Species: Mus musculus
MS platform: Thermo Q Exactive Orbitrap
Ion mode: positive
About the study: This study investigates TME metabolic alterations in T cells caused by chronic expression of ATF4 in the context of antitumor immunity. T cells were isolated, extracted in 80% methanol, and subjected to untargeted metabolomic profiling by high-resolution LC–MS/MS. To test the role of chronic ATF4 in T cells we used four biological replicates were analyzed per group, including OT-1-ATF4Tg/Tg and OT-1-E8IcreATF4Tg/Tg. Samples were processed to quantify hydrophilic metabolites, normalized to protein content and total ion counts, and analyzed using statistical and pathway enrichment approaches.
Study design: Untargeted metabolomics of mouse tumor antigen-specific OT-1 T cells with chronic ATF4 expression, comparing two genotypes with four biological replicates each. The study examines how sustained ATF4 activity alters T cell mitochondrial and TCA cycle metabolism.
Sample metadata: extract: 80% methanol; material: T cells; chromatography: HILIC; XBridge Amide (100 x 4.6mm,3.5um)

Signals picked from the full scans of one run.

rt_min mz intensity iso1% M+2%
9.15 120.0655 8.0e5 - -
9.15 202.9691 3.3e5 - -
9.15 160.9013 3.1e5 - -
9.15 223.1650 1.2e5 - -
9.15 327.2635 1.2e5 - -
9.15 176.8750 1.0e5 - -
9.15 166.0932 7.2e4 - -
9.15 237.1805 6.1e4 - -
9.15 208.0135 5.7e4 - -
9.15 89.0835 4.0e4 - -
9.15 191.1025 3.8e4 - -
9.15 261.1442 3.3e4 - -
9.18 132.0846 1.7e5 - -
9.18 132.1115 1.7e5 - -
9.18 132.0906 1.3e5 - -
9.18 117.1023 1.1e5 - -
9.18 234.9169 1.0e5 - -
9.18 180.9872 6.7e4 - -
9.18 228.1954 3.6e4 - -
9.18 192.1016 3.4e4 - -
9.18 181.1081 3.0e4 - -
9.24 128.0682 2.8e5 - -
9.24 144.0422 1.5e5 - -
9.24 122.9641 1.1e5 - -
9.24 107.0832 5.9e4 - -
9.24 187.1440 5.8e4 - -
9.24 161.9927 5.2e4 - -
9.24 156.1382 3.5e4 - -
9.24 176.1182 3.0e4 - -
9.24 123.0791 2.8e4 - -
9.27 96.9218 2.2e5 - -
9.27 114.8929 7.7e4 - -
9.27 219.1509 6.5e4 - -
9.27 138.9194 6.2e4 - -
9.27 98.9188 4.9e4 - -
9.27 196.8778 3.9e4 - -
9.27 222.1233 3.4e4 - -
9.27 203.1581 3.0e4 - -
9.27 165.1383 3.0e4 - -
9.29 95.0604 6.4e5 - -
9.29 106.0895 8.0e4 - -
9.29 144.0805 4.9e4 - -
9.29 152.8882 4.5e4 - -
9.29 168.0901 2.8e4 - -
9.32 271.2013 7.8e5 13 -
9.32 104.9923 7.3e5 - -
9.32 257.1856 3.3e5 11 -
9.32 146.0187 3.2e5 - -
9.32 218.9430 3.2e5 - -
9.32 78.9557 2.3e5 - -
9.32 94.9296 2.0e5 - -
9.32 186.9952 1.5e5 - -
9.32 479.3585 1.2e5 - -
9.32 481.3376 1.1e5 - -
9.32 106.0824 9.9e4 - -
9.32 108.0905 6.9e4 - -
9.32 414.2145 6.3e4 - -
9.32 106.9715 5.7e4 - -
9.32 62.9819 5.6e4 - -
9.32 394.2887 5.5e4 - -
9.32 300.9457 5.0e4 - -
9.32 220.9411 4.8e4 - -
9.32 176.0655 3.2e4 - -
9.32 136.9140 3.0e4 - -
9.35 180.9039 3.4e4 - -
9.35 170.8541 3.0e4 - -
9.35 215.1023 3.0e4 - -
9.38 132.1193 1.7e5 - -
9.38 128.9537 9.6e4 - -
9.38 166.0803 6.9e4 - -
9.38 158.9219 6.0e4 - -
9.38 104.1189 3.8e4 - -
9.38 118.1004 3.6e4 - -
9.38 203.1025 3.5e4 - -
9.41 132.0970 6.4e5 - -
9.41 144.9272 2.8e5 - -
9.41 192.0395 6.1e4 - -
9.41 200.8938 3.1e4 - -
9.43 122.9456 1.3e5 - -
9.43 121.0839 8.9e4 - -
9.43 162.8993 4.4e4 - -
9.43 218.8597 3.0e4 - -
9.46 80.9478 5.9e4 - -
9.46 310.1126 4.7e4 - -
9.46 118.0931 4.2e4 - -
9.46 190.1265 3.7e4 - -
9.46 142.0864 3.1e4 - -
9.46 140.1066 2.8e4 - -
9.49 259.2378 1.5e5 - -
9.49 104.1112 1.1e5 - -
9.49 301.2116 3.0e4 - -
9.52 350.1010 9.1e4 - -
9.54 139.0973 9.5e4 - -
9.54 193.1334 5.1e4 - -
9.54 154.0973 5.0e4 - -
9.54 189.1021 3.9e4 - -
9.54 137.0647 3.5e4 - -
9.54 126.0913 3.1e4 - -
9.57 128.0707 6.6e5 - -
9.57 89.0709 3.6e5 - -
